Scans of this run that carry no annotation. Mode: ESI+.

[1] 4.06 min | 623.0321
mz,intensity
623.034,100
540.006,99
558.012,39
541.010,38
475.992,37
393.967,34
477.987,34
289.939,25
413.972,25
349.965,24
351.954,22
267.954,20
330.979,20
253.116,19
123.116,18
186.055,18
352.940,18
364.221,18

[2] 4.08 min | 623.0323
mz,intensity
540.006,100
623.029,97
477.998,33
331.953,27
475.990,25
393.966,20
455.987,17
247.928,15
207.081,13
396.959,12
541.013,12
473.843,12
122.988,11
539.757,11
203.110,11
274.957,11
478.989,11
267.937,10

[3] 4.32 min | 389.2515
mz,intensity
389.252,100
149.022,28
329.091,22
230.127,19
373.202,17
255.160,16
332.054,15
145.048,15
143.091,15
281.061,15
333.160,15
203.113,14
228.123,14
102.060,14
385.276,14
182.950,13
63.003,12
164.929,12

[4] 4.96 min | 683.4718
mz,intensity
353.230,100
354.229,40
161.138,14
237.124,14
351.180,13
623.027,12
545.922,11
222.872,11
505.060,11
232.185,11
632.325,11
347.216,11
554.165,11
622.030,10
268.136,10
395.199,10
513.002,10
385.167,10

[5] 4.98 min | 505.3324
mz,intensity
505.334,100
231.099,16
296.997,16
95.086,15
173.077,14
149.022,13
336.998,13
140.073,13
101.004,13
316.823,13
426.274,13
257.087,12
280.917,12
488.037,12
194.924,12
308.860,12
253.245,11
413.282,11

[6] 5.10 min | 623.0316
mz,intensity
623.038,100
540.004,99
558.020,48
477.993,43
393.969,28
455.992,25
333.961,23
475.997,23
290.927,22
416.974,20
353.955,20
415.975,19
186.964,18
270.984,18
413.970,18
289.936,17
426.746,15
472.983,15

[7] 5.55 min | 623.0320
mz,intensity
623.033,100
621.416,65
540.007,43
415.968,35
477.985,32
455.986,30
541.016,24
413.975,21
354.937,20
559.016,19
558.022,19
619.291,19
495.274,18
227.987,17
289.939,17
401.045,17
619.464,17
247.934,16

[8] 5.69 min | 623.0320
mz,intensity
623.035,100
540.005,64
477.993,54
393.970,41
558.019,36
455.986,32
621.434,24
415.970,23
541.011,21
292.920,20
542.020,19
331.951,18
46.900,17
311.946,17
397.958,16
413.983,16
351.974,15
166.981,14

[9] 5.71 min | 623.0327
mz,intensity
623.034,100
540.006,82
455.989,27
125.990,25
558.019,21
394.970,21
393.963,19
477.986,17
621.423,16
391.965,15
542.009,14
423.967,13
199.054,12
540.999,12
289.933,12
413.992,12
542.083,12
353.979,12

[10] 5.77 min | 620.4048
mz,intensity
540.011,100
558.012,92
477.986,79
393.966,43
475.994,42
331.952,40
413.978,39
455.980,34
415.970,32
286.977,30
290.931,29
209.989,28
214.999,27
477.022,26
295.840,25
149.015,25
351.239,25
86.089,24

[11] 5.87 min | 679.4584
mz,intensity
679.461,100
622.017,24
324.150,20
333.116,19
254.823,16
194.159,16
466.134,16
339.257,15
401.132,15
442.874,15
365.120,15
467.181,15
493.007,15
454.783,15
115.956,14
395.056,14
460.818,14
487.115,14

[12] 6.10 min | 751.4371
mz,intensity
437.193,100
438.197,39
439.198,14
337.231,12
338.234,6
207.026,5
437.280,4
91.040,4
474.185,4
171.077,4
155.128,3
184.071,3
437.435,3
441.803,3
313.077,3
536.262,3
437.124,3
319.220,3

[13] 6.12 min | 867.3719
mz,intensity
453.165,100
454.167,53
455.164,19
437.189,17
453.236,7
438.195,6
253.138,6
601.152,6
456.157,6
531.293,5
605.553,5
600.494,5
246.989,4
266.173,4
104.108,4
423.205,4
513.105,4
787.125,4

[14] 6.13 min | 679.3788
mz,intensity
437.193,100
438.194,29
439.203,11
395.827,7
595.041,6
459.028,6
288.167,5
138.055,5
677.441,5
463.185,4
569.064,4
410.321,4
219.873,4
445.232,4
184.162,4
415.269,4
348.814,4
379.348,4

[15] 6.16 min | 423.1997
mz,intensity
423.201,100
107.084,12
109.064,12
286.183,12
285.256,10
155.012,10
177.035,10
298.277,9
351.907,9
133.068,8
296.155,8
295.147,8
312.954,8
286.890,7
359.216,7
176.061,7
309.196,7
361.272,7

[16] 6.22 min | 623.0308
mz,intensity
540.004,100
623.031,58
541.015,34
393.973,34
437.199,34
558.018,27
413.969,27
331.946,23
415.039,22
455.995,21
125.991,21
477.982,20
559.014,20
538.003,19
274.936,18
475.993,18
295.318,18
363.038,18

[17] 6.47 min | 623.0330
mz,intensity
540.004,100
623.037,85
477.988,48
393.973,42
558.016,36
455.987,35
541.008,30
475.992,29
413.973,26
621.422,24
181.831,24
185.800,24
415.976,23
419.053,21
433.988,19
498.004,19
227.988,19
400.294,19

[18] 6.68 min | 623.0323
mz,intensity
540.009,100
623.030,92
455.998,44
415.986,39
188.015,38
558.010,34
159.976,27
476.001,26
129.940,25
391.981,23
354.994,22
411.976,22
327.276,21
290.931,20
541.024,20
104.112,20
250.910,20
476.992,20

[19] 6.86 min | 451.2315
mz,intensity
451.228,100
98.985,17
216.892,15
163.076,13
314.101,13
138.132,13
429.218,12
331.182,11
256.119,10
175.075,9
341.207,9
342.197,9
325.864,9
449.319,9
280.272,8
327.272,8
353.209,8
357.041,8

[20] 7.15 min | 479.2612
mz,intensity
479.263,100
236.213,15
250.809,15
278.037,15
204.143,14
213.213,13
184.074,12
379.233,11
164.927,11
237.121,10
189.118,10
264.267,10
156.103,10
378.161,10
477.408,10
431.103,9
309.269,9
417.996,9

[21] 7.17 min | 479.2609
mz,intensity
479.261,100
339.921,14
409.156,14
436.240,13
405.161,12
314.892,12
121.065,11
195.947,10
334.835,10
463.401,10
476.366,10
100.990,10
156.088,9
132.999,9
300.171,9
339.277,9
442.147,8
345.227,8

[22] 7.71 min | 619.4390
mz,intensity
619.437,100
540.009,68
475.993,41
558.014,36
477.988,28
311.244,24
204.975,24
351.961,24
282.279,22
416.967,22
311.946,22
541.010,21
268.924,19
309.941,19
393.973,19
319.156,19
413.980,17
250.913,16

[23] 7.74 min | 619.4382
mz,intensity
540.005,100
619.442,94
477.996,74
321.244,44
539.370,40
238.123,36
357.049,33
334.926,33
176.879,29
248.980,29
309.206,29
389.996,28
320.219,27
516.543,27
237.121,26
410.358,26
186.082,26
294.171,26

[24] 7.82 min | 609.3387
mz,intensity
609.340,100
110.071,11
363.095,11
335.206,10
250.256,10
311.251,9
365.292,9
435.215,8
513.340,8
208.100,8
508.273,8
290.982,8
404.145,8
206.036,7
293.207,7
299.067,7
342.848,7
375.006,7

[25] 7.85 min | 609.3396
mz,intensity
609.338,100
372.189,15
311.247,13
166.088,12
195.086,10
361.212,10
437.191,9
425.409,8
321.240,8
607.319,8
311.328,8
478.181,8
593.196,7
310.200,7
337.284,7
411.136,7
163.107,7
268.114,7

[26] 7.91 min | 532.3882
mz,intensity
532.391,100
343.220,33
131.069,29
235.090,24
143.018,23
338.193,22
136.053,20
329.220,19
530.373,18
410.096,18
277.208,17
275.160,17
340.966,17
496.408,16
396.916,16
183.806,14
367.327,14
515.405,14

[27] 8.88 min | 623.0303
mz,intensity
540.008,100
623.028,55
475.993,30
558.016,24
264.295,22
455.992,19
542.014,18
193.794,17
415.975,16
351.290,16
264.268,16
393.974,15
411.991,15
369.319,14
85.103,14
202.117,14
398.129,14
184.078,14

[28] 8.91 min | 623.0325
mz,intensity
540.010,100
623.026,71
558.014,61
252.265,55
264.268,54
477.992,45
415.979,31
95.088,28
142.004,27
412.011,27
115.087,26
184.224,25
311.149,25
272.939,24
614.119,24
282.275,24
576.391,24
353.288,23

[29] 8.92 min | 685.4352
mz,intensity
685.435,100
608.394,11
609.383,9
345.736,8
683.361,7
265.169,7
547.483,7
241.111,7
244.845,7
644.611,6
424.327,6
453.178,6
481.206,6
649.054,6
184.070,6
628.781,6
665.449,6
104.108,6

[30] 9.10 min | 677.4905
mz,intensity
663.456,100
535.477,63
117.090,58
607.386,46
349.270,32
664.451,31
175.132,30
577.516,25
536.466,23
608.390,23
233.181,22
551.337,19
353.259,15
160.933,14
178.118,14
119.096,14
247.242,13
552.415,13

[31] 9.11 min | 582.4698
mz,intensity
368.349,100
582.472,28
369.353,26
123.119,25
312.302,21
264.268,19
120.052,17
311.294,17
313.306,16
80.051,16
407.299,15
411.111,15
187.114,15
185.151,14
127.125,14
310.333,14
562.355,14
397.221,13

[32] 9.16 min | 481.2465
mz,intensity
481.247,100
184.888,18
133.106,17
425.180,15
235.047,14
319.226,13
353.249,13
214.128,13
106.062,12
184.113,12
426.183,12
214.009,12
287.233,12
99.087,11
238.221,11
355.296,11
323.986,11
435.276,11

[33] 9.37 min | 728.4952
mz,intensity
685.433,100
184.075,86
686.435,83
591.536,25
87.041,21
175.136,21
233.172,20
687.447,18
728.501,18
117.089,16
271.204,16
186.128,13
339.298,12
585.503,12
244.167,12
625.689,12
233.204,11
311.100,11

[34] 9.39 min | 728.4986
mz,intensity
685.435,100
686.436,84
184.074,59
687.439,25
726.503,25
233.175,18
175.133,17
186.132,17
591.534,17
83.092,16
187.128,16
291.221,16
390.978,15
85.101,14
235.185,14
383.293,14
627.533,14
332.293,14

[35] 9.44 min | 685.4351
mz,intensity
685.433,100
496.261,9
311.261,7
608.377,6
445.274,6
591.541,6
349.345,6
215.153,5
139.152,5
163.152,5
552.319,5
577.527,5
99.052,5
168.138,5
609.376,5
196.120,4
216.918,4
502.369,4

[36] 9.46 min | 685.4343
mz,intensity
685.433,100
89.059,9
265.124,7
547.468,7
423.263,6
675.682,6
447.299,6
439.213,6
351.716,6
273.264,6
334.213,6
515.324,5
115.074,5
503.323,5
625.466,5
666.464,5
419.013,5
83.085,5

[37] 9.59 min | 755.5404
mz,intensity
184.074,100
117.091,22
175.132,21
185.079,17
216.152,11
350.256,11
273.182,11
755.549,10
234.176,9
200.123,9
244.167,9
353.261,9
186.119,8
292.210,8
299.730,8
251.191,8
302.709,8
389.285,8

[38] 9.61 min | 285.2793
mz,intensity
186.056,100
175.063,45
188.069,43
146.063,33
147.067,30
91.053,19
158.111,16
162.058,16
184.073,16
105.031,15
170.051,15
187.049,14
115.051,14
214.122,14
200.073,13
201.081,13
202.859,13
187.076,13

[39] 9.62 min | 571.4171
mz,intensity
571.415,100
412.967,13
568.579,13
119.083,13
291.090,13
265.762,12
206.132,12
493.365,12
312.304,11
329.173,11
149.129,11
236.234,11
311.261,11
202.037,11
140.120,10
388.207,10
181.078,10
356.260,10

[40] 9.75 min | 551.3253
mz,intensity
551.325,100
264.271,31
549.395,17
265.270,14
451.905,12
282.278,11
126.105,11
116.867,10
311.303,10
83.058,9
448.337,9
258.268,9
457.377,9
109.097,9
509.859,9
205.115,9
135.114,8
249.137,8

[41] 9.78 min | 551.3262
mz,intensity
551.323,100
264.267,68
549.374,12
517.447,12
282.273,12
262.254,12
227.199,11
180.148,10
82.947,9
239.146,9
412.225,9
181.083,9
460.401,9
278.287,9
411.886,9
300.302,9
465.366,9
262.741,8

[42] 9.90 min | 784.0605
mz,intensity
184.074,100
117.091,20
175.133,17
215.144,15
291.221,9
233.175,8
206.144,6
677.426,6
185.080,6
204.151,5
700.465,5
236.161,5
349.252,5
661.609,5
160.127,5
153.095,5
273.191,5
322.728,5

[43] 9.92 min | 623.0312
mz,intensity
264.268,100
623.035,94
540.005,60
475.985,40
455.985,31
282.277,28
351.960,27
265.275,26
415.966,26
477.989,24
619.360,24
290.924,24
558.020,23
586.600,21
355.937,17
352.290,17
479.994,16
369.304,15

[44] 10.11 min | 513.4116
mz,intensity
513.409,100
246.246,13
251.051,12
389.360,12
215.107,10
95.084,10
189.022,10
256.256,10
469.315,9
177.077,9
473.265,9
257.265,8
298.262,8
376.184,8
465.456,8
407.239,8
133.060,8
401.204,8

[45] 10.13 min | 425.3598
mz,intensity
425.362,100
107.082,16
207.854,15
153.068,14
407.304,14
411.358,13
171.126,12
250.262,12
165.165,12
168.092,12
176.108,12
423.464,12
257.100,11
381.264,11
409.398,11
233.204,11
281.068,11
181.049,10

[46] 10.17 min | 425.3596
mz,intensity
423.326,100
425.358,64
407.294,32
423.377,14
229.033,13
393.276,13
93.071,12
161.130,11
385.182,11
361.230,11
242.279,10
162.098,10
247.252,10
107.099,10
169.099,9
413.319,9
138.918,9
202.136,9

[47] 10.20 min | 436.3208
mz,intensity
436.321,100
380.258,7
406.266,5
381.255,4
420.291,3
157.101,3
363.368,3
139.120,3
433.363,3
163.145,3
422.299,3
161.809,2
330.191,2
378.254,2
421.300,2
365.273,2
143.077,2
324.326,2

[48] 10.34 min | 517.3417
mz,intensity
363.170,100
307.109,65
251.047,48
515.355,34
364.174,22
308.113,18
253.056,12
419.234,10
248.237,7
217.184,7
491.821,7
317.004,6
163.142,6
235.129,6
252.060,6
428.279,6
348.172,6
121.104,6

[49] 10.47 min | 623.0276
mz,intensity
264.270,100
623.029,93
619.363,59
604.597,44
282.281,38
369.308,31
605.607,28
539.999,28
265.264,27
607.611,26
620.371,25
131.034,25
123.116,24
99.083,23
216.160,22
431.345,22
205.100,22
393.962,21

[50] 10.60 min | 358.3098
mz,intensity
358.307,100
177.183,11
356.332,10
287.159,10
228.914,9
97.101,8
204.140,8
203.068,8
314.352,8
311.167,7
356.216,7
254.281,7
313.331,7
313.109,7
153.127,6
212.196,6
163.147,6
299.167,6

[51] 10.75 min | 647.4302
mz,intensity
264.270,100
282.277,28
265.274,26
262.248,21
647.439,16
280.259,14
632.619,13
94.077,13
529.389,12
109.104,11
115.967,11
265.124,10
95.088,10
292.295,10
475.277,10
587.579,10
205.109,10
589.329,10

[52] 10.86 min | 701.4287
mz,intensity
701.430,100
184.076,79
264.268,21
563.490,19
467.796,18
605.546,18
163.152,14
683.558,14
520.498,14
201.078,13
591.390,13
564.529,12
698.944,12
661.030,12
239.235,12
319.205,12
200.123,12
425.314,11

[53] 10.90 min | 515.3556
mz,intensity
515.354,100
213.099,12
199.901,11
415.390,11
470.322,11
473.293,10
315.222,9
513.262,9
110.056,9
283.264,9
206.026,9
471.357,9
450.806,9
512.542,9
219.210,8
513.429,8
426.795,8
512.508,8

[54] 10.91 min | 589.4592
mz,intensity
587.548,100
587.654,21
310.309,13
479.259,12
268.840,11
245.860,11
167.035,11
195.110,10
262.255,10
177.112,10
445.316,9
115.078,9
228.039,9
273.912,9
562.940,9
460.303,9
475.342,9
587.607,9

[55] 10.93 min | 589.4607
mz,intensity
587.547,100
341.220,19
101.096,17
587.617,17
331.200,14
505.368,14
168.100,14
146.835,13
531.349,13
525.290,13
334.242,12
119.085,12
210.877,12
519.996,12
547.401,12
244.127,11
311.286,11
552.991,11

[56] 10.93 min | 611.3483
mz,intensity
313.184,100
553.388,67
314.183,50
555.393,47
609.348,30
554.389,29
264.267,19
115.089,15
282.279,15
592.287,15
82.944,15
87.054,14
263.205,14
193.053,14
553.492,14
265.272,13
313.134,12
283.255,12

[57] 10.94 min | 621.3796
mz,intensity
619.369,100
264.266,98
553.392,49
265.268,38
313.179,38
540.008,38
314.182,25
621.370,25
373.967,23
554.391,23
619.436,22
282.276,22
558.016,20
82.070,19
85.101,19
350.004,19
561.560,19
553.459,18

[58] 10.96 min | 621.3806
mz,intensity
619.364,100
264.269,92
282.279,42
540.004,37
477.986,36
558.018,34
313.181,33
415.977,28
265.272,27
553.383,26
413.980,24
619.442,23
512.448,19
508.362,18
351.962,18
407.086,18
618.602,18
108.086,16

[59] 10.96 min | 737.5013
mz,intensity
184.073,100
735.458,26
661.449,20
697.474,18
737.493,16
265.269,14
695.459,14
553.396,13
86.094,12
167.984,12
232.894,12
206.901,12
107.051,11
271.201,11
446.235,11
676.948,11
481.306,11
113.067,10

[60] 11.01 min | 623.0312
mz,intensity
264.270,100
619.357,35
540.010,34
623.037,31
478.972,24
185.947,23
120.089,22
620.608,22
115.089,21
574.364,21
374.044,20
475.286,20
176.068,20
116.074,19
239.152,19
282.281,19
312.139,19
179.107,18

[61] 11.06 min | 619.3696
mz,intensity
264.270,100
313.182,61
558.019,48
540.013,45
616.585,41
87.050,39
357.183,38
252.258,37
162.997,36
573.366,35
262.247,34
282.279,34
473.402,34
413.945,33
475.996,32
287.944,32
352.947,32
488.419,31

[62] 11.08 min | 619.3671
mz,intensity
619.371,100
264.269,46
539.992,42
351.965,30
558.007,28
617.423,25
476.023,19
456.023,18
217.920,18
318.818,18
250.253,18
491.292,18
124.086,18
217.129,18
617.551,18
540.061,17
549.531,16
282.270,16

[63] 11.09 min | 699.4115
mz,intensity
699.411,100
184.071,15
599.493,15
347.052,12
80.952,11
233.176,11
371.230,11
414.264,11
645.368,10
184.097,9
679.452,9
184.169,9
226.211,9
187.111,8
577.506,8
495.406,8
696.543,8
311.295,8

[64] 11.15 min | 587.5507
mz,intensity
587.544,100
341.183,19
155.034,19
585.451,16
187.141,15
384.215,14
148.087,14
468.390,14
214.061,14
308.158,14
327.330,14
297.275,13
423.214,13
471.349,13
294.246,13
498.305,13
417.874,12
501.314,12

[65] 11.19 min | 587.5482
mz,intensity
587.546,100
221.151,14
585.601,14
584.560,13
154.132,13
175.151,12
352.895,12
418.247,12
558.012,12
195.118,11
312.293,11
215.162,11
412.002,11
198.879,10
235.035,10
247.236,10
438.242,10
459.322,10

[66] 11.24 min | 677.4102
mz,intensity
677.409,100
675.433,18
116.055,15
264.235,15
636.412,15
535.474,14
292.305,14
109.106,14
221.226,13
264.280,13
247.131,13
675.659,12
310.309,12
280.292,12
609.321,12
142.937,11
636.979,11
457.119,11

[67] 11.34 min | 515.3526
mz,intensity
515.353,100
354.297,15
257.266,14
82.946,14
212.097,13
284.266,13
308.811,13
430.293,12
512.519,12
353.153,12
184.884,12
469.328,11
406.309,11
411.317,11
435.849,11
452.988,11
457.360,11
181.083,10

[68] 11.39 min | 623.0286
mz,intensity
264.268,100
623.036,51
282.275,43
226.953,40
604.614,37
620.605,33
621.405,32
619.365,29
388.008,24
398.720,23
558.060,22
159.078,22
420.059,22
605.622,22
351.309,20
309.210,20
334.809,20
537.400,20

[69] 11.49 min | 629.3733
mz,intensity
629.374,100
115.093,10
197.132,9
117.096,8
116.072,8
218.917,8
626.202,8
337.050,7
373.233,7
244.102,7
497.250,7
252.269,7
338.285,7
374.233,7
87.045,6
91.074,6
361.272,6
560.519,6

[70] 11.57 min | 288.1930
mz,intensity
175.064,100
186.056,47
288.194,43
188.070,29
286.181,22
146.059,19
216.090,17
186.092,16
159.968,16
160.074,14
233.076,14
132.090,14
133.050,13
134.055,13
147.067,13
184.072,13
176.064,12
159.067,12

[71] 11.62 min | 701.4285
mz,intensity
701.427,100
563.504,38
137.108,24
184.069,23
371.092,19
547.412,18
698.522,17
699.444,17
117.089,17
698.959,17
396.994,16
454.952,16
159.137,16
221.228,15
418.983,15
655.429,15
553.648,14
624.405,14

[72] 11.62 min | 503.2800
mz,intensity
503.284,100
457.287,24
241.101,14
423.098,14
249.096,14
422.939,14
328.264,13
501.424,13
458.312,13
123.076,12
400.244,12
339.216,11
456.853,11
184.917,11
312.327,11
353.163,10
184.134,10
359.207,10

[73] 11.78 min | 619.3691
mz,intensity
619.370,100
264.268,41
573.370,35
540.013,22
616.605,20
604.612,18
476.002,17
616.574,16
191.967,15
249.069,15
168.008,14
423.121,14
90.976,14
353.958,14
292.299,13
179.976,13
560.507,12
233.117,12

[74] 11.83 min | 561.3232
mz,intensity
561.322,100
559.382,48
264.269,21
132.987,15
515.326,12
517.321,12
559.505,12
292.172,11
254.071,11
267.023,11
518.548,11
283.290,10
157.087,10
447.843,10
81.080,10
226.950,10
516.314,10
151.094,9

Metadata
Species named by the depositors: Homo sapiens
Instrument: maXis
Preparation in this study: Isolates cultured in artificial sputum medium in multiwell plates, extracted and analysed by LC-MS/MS on a maXis qTOF.
Medium: artificial sputum medium
Material: culture
Project: CF Strains ASM Media
